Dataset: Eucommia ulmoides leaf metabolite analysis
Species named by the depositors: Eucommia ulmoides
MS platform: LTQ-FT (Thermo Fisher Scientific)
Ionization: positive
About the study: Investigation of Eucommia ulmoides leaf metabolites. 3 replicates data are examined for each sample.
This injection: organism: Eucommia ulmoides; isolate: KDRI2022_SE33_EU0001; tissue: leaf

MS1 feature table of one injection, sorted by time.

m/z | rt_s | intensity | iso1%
376.038 | 2403 | 1.6e5 | 21
235.181 | 2403 | 1.1e5 | 17
681.347 | 2414 | 1.8e5 | 28
376.038 | 2414 | 1.7e5 | -
676.391 | 2414 | 1.3e5 | 54
235.181 | 2414 | 1.3e5 | -
623.343 | 2414 | 1.1e5 | 49
822.450 | 2430 | 8.4e4 | 46
827.405 | 2430 | 8.2e4 | 49
688.392 | 2439 | 9.0e4 | 32
693.347 | 2441 | 1.4e5 | 39
653.354 | 2441 | 7.9e4 | 33
697.342 | 2449 | 2.4e5 | 44
692.386 | 2449 | 2.3e5 | 41
235.181 | 2449 | 1.1e5 | -
639.338 | 2449 | 8.5e4 | 27
793.436 | 2464 | 8.2e4 | 51
709.342 | 2466 | 1.6e5 | 33
1032.533 | 2466 | 8.4e4 | 54
704.386 | 2468 | 1.3e5 | 43
235.181 | 2468 | 1.1e5 | -
235.181 | 2472 | 1.1e5 | -
846.450 | 2472 | 1.1e5 | 46
851.405 | 2472 | 9.4e4 | 43
811.411 | 2472 | 8.1e4 | 48
936.518 | 2475 | 7.9e4 | 49
376.038 | 2485 | 1.4e5 | -
1048.528 | 2485 | 9.6e4 | 49
1030.517 | 2495 | 1.1e5 | 53
779.420 | 2495 | 8.0e4 | 31
235.181 | 2497 | 8.2e4 | -
790.460 | 2520 | 1.9e5 | 35
795.416 | 2520 | 1.5e5 | 36
235.181 | 2520 | 1.0e5 | -
376.038 | 2524 | 1.4e5 | -
694.402 | 2526 | 3.1e5 | 35
699.357 | 2526 | 2.2e5 | 34
677.376 | 2526 | 1.5e5 | 28
235.181 | 2531 | 1.0e5 | -
890.549 | 2540 | 1.0e5 | 54
895.505 | 2540 | 7.9e4 | 40
806.455 | 2543 | 2.0e5 | 37
811.409 | 2543 | 1.3e5 | 36
705.347 | 2553 | 1.4e5 | 32
700.391 | 2553 | 7.4e4 | 52
235.180 | 2555 | 8.5e4 | -
235.181 | 2557 | 9.4e4 | -
376.038 | 2559 | 1.2e5 | -
271.188 | 2567 | 1.2e5 | -
376.038 | 2583 | 1.2e5 | 19
476.278 | 2591 | 9.6e4 | 19
665.352 | 2597 | 4.0e5 | 29
660.396 | 2597 | 2.2e5 | 46
607.348 | 2597 | 9.9e4 | 32
774.465 | 2613 | 1.9e5 | 41
779.420 | 2613 | 1.3e5 | 34
677.352 | 2615 | 1.5e5 | 29
672.396 | 2615 | 8.2e4 | 34
790.460 | 2625 | 1.6e5 | 45
921.484 | 2625 | 1.2e5 | 50
795.416 | 2625 | 1.1e5 | 35
916.528 | 2625 | 1.1e5 | 50
932.524 | 2631 | 1.7e5 | 45
937.479 | 2631 | 1.2e5 | 55
689.351 | 2633 | 3.6e5 | 49
684.397 | 2633 | 3.1e5 | 38
649.359 | 2633 | 2.6e5 | 45
874.555 | 2633 | 9.6e4 | 58
376.038 | 2637 | 1.0e5 | -
761.409 | 2639 | 7.4e4 | 31
376.038 | 2660 | 1.0e5 | -
235.181 | 2663 | 8.2e4 | 15
376.038 | 2677 | 8.7e4 | -
775.425 | 2679 | 2.3e5 | 36
770.470 | 2679 | 1.5e5 | 41
1018.597 | 2679 | 1.2e5 | 55
1034.591 | 2682 | 1.2e5 | 54
1039.547 | 2682 | 7.7e4 | 54
786.465 | 2688 | 2.5e5 | 39
791.421 | 2688 | 1.8e5 | 37
376.038 | 2688 | 1.1e5 | -
235.181 | 2688 | 8.4e4 | -
532.348 | 2697 | 2.5e5 | 34
904.529 | 2697 | 2.2e5 | 58
909.484 | 2697 | 1.6e5 | 45
537.304 | 2697 | 1.3e5 | 37
920.524 | 2706 | 1.8e5 | 51
925.479 | 2706 | 1.4e5 | 39
904.529 | 2715 | 1.2e5 | 52
909.484 | 2715 | 8.1e4 | -
376.038 | 2715 | 7.8e4 | -
920.524 | 2725 | 1.5e5 | 54
925.479 | 2725 | 1.0e5 | 45
376.038 | 2725 | 8.6e4 | -
877.494 | 2727 | 1.2e5 | 42
872.539 | 2727 | 1.1e5 | 48
888.534 | 2729 | 1.2e5 | 54
773.409 | 2745 | 1.7e5 | 55
768.454 | 2745 | 1.3e5 | 54
1018.596 | 2763 | 1.6e5 | 56
